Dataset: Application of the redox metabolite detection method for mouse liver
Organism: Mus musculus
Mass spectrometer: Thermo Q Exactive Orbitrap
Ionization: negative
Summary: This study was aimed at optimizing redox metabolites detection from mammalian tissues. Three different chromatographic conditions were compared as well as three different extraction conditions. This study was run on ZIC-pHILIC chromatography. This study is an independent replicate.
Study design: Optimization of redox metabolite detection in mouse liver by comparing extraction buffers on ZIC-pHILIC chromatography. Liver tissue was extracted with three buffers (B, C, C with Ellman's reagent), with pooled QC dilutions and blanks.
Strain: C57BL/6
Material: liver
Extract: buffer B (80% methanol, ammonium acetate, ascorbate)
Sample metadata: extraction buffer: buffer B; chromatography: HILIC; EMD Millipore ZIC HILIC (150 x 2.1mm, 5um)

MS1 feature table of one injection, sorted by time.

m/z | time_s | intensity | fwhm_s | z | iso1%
364.992 | 1062 | 4.3e4 | 6 | - | -
306.985 | 1062 | 3.9e4 | 7 | - | -
133.014 | 1062 | 2.5e4 | 20 | - | -
223.134 | 1062 | 2.3e4 | 5 | - | -
96.009 | 1064 | 2.4e4 | 27 | - | -
157.909 | 1064 | 1.9e4 | 23 | - | -
158.909 | 1065 | 3.1e4 | 30 | - | -
131.071 | 1065 | 2.7e4 | 21 | - | -
224.083 | 1067 | 3.3e4 | 5 | - | -
503.055 | 1067 | 2.4e4 | 8 | - | -
163.113 | 1067 | 2.0e4 | 17 | - | -
208.954 | 1068 | 2.0e4 | 15 | - | -
93.018 | 1068 | 1.9e4 | 20 | - | -
194.940 | 1070 | 1.9e4 | 27 | - | -
328.925 | 1073 | 1.4e5 | 235 | - | -
105.056 | 1073 | 2.0e4 | 21 | - | -
117.019 | 1074 | 1.2e5 | 184 | - | -
183.103 | 1074 | 2.7e4 | 51 | - | -
227.071 | 1074 | 2.4e4 | 27 | - | -
213.143 | 1074 | 2.0e4 | 11 | - | -
288.887 | 1076 | 2.5e4 | 5 | - | -
321.131 | 1076 | 2.1e4 | 6 | - | -
196.936 | 1076 | 1.9e4 | 41 | - | -
211.134 | 1076 | 1.9e4 | 8 | - | -
314.886 | 1077 | 7.0e4 | 204 | - | -
154.947 | 1077 | 7.5e4 | 8 | - | -
294.912 | 1079 | 6.1e4 | 6 | - | -
137.967 | 1079 | 2.0e4 | 21 | - | -
234.158 | 1079 | 2.0e4 | 15 | - | -
254.919 | 1080 | 1.3e5 | 225 | - | -
306.897 | 1080 | 2.4e4 | 6 | - | -
388.854 | 1080 | 1.9e4 | 26 | - | -
153.092 | 1082 | 2.3e4 | 54 | - | -
306.986 | 1083 | 3.9e4 | 8 | - | -
160.062 | 1083 | 2.2e4 | 24 | - | -
286.060 | 1085 | 1.1e5 | 6 | - | -
175.025 | 1085 | 9.9e4 | 8 | - | -
195.051 | 1085 | 9.1e4 | 8 | - | -
124.007 | 1085 | 5.8e4 | 8 | - | -
366.116 | 1085 | 4.7e4 | 5 | - | -
257.982 | 1085 | 3.3e4 | 5 | - | -
503.055 | 1085 | 3.2e4 | 3 | - | -
364.991 | 1085 | 3.1e4 | 9 | - | -
321.131 | 1085 | 2.7e4 | 5 | - | -
346.056 | 1085 | 2.4e4 | 9 | - | -
185.009 | 1085 | 2.3e4 | 6 | - | -
236.174 | 1085 | 2.0e4 | 26 | - | -
165.997 | 1085 | 2.0e4 | 24 | - | -
96.009 | 1085 | 2.0e4 | 48 | - | -
201.113 | 1085 | 1.9e4 | 17 | - | -
172.917 | 1085 | 1.8e4 | 12 | - | -
234.933 | 1085 | 1.8e4 | 5 | - | -
166.054 | 1086 | 6.6e4 | 38 | - | -
142.051 | 1088 | 2.3e4 | 98 | - | -
410.836 | 1088 | 2.0e4 | 29 | - | -
116.035 | 1088 | 2.0e4 | 44 | - | -
123.009 | 1088 | 1.8e4 | 65 | - | -
406.903 | 1089 | 7.1e4 | 165 | - | -
148.962 | 1089 | 2.1e4 | 47 | - | -
221.182 | 1089 | 2.0e4 | 5 | - | -
163.113 | 1089 | 2.0e4 | 24 | - | -
96.977 | 1091 | 5.2e4 | 9 | - | -
286.060 | 1091 | 3.9e4 | 5 | - | -
366.116 | 1091 | 1.9e4 | 3 | - | -
125.061 | 1094 | 2.2e4 | 12 | - | -
221.118 | 1094 | 2.0e4 | 9 | - | -
185.118 | 1095 | 2.6e4 | 68 | - | -
162.093 | 1097 | 2.0e4 | 8 | - | -
154.947 | 1098 | 8.7e4 | 75 | - | -
313.931 | 1098 | 3.2e4 | 3 | - | -
154.972 | 1098 | 2.4e4 | 92 | - | -
145.087 | 1098 | 2.2e4 | 29 | - | -
332.896 | 1100 | 3.0e4 | 11 | - | -
93.019 | 1100 | 2.3e4 | 27 | - | -
228.205 | 1100 | 2.0e4 | 9 | - | -
224.083 | 1102 | 3.1e4 | 17 | - | -
168.013 | 1102 | 2.0e4 | 15 | - | -
74.025 | 1102 | 1.9e4 | 33 | - | -
336.868 | 1103 | 4.1e4 | 11 | - | -
294.179 | 1105 | 2.7e4 | 13 | - | -
145.123 | 1105 | 2.7e4 | 44 | - | -
298.047 | 1105 | 1.9e4 | 5 | - | -
364.991 | 1106 | 2.3e4 | 4 | - | -
196.936 | 1106 | 2.0e4 | 26 | - | -
83.014 | 1106 | 1.9e4 | 14 | - | -
96.977 | 1108 | 5.2e4 | 8 | - | -
168.961 | 1108 | 3.9e4 | 39 | - | -
288.895 | 1108 | 2.3e4 | 6 | - | -
172.970 | 1109 | 1.2e5 | 207 | - | -
187.061 | 1109 | 2.1e4 | 51 | - | -
221.118 | 1109 | 2.0e4 | 6 | - | -
354.879 | 1111 | 5.3e4 | 53 | - | -
119.050 | 1112 | 2.1e4 | 12 | - | -
299.888 | 1114 | 2.1e4 | 5 | - | -
128.997 | 1114 | 2.0e4 | 14 | - | -
134.973 | 1117 | 2.1e4 | 12 | - | -
124.007 | 1118 | 4.6e4 | 12 | - | -
306.985 | 1118 | 3.0e4 | 4 | - | -
183.103 | 1118 | 2.8e4 | 29 | - | -
364.991 | 1118 | 2.6e4 | 4 | - | -
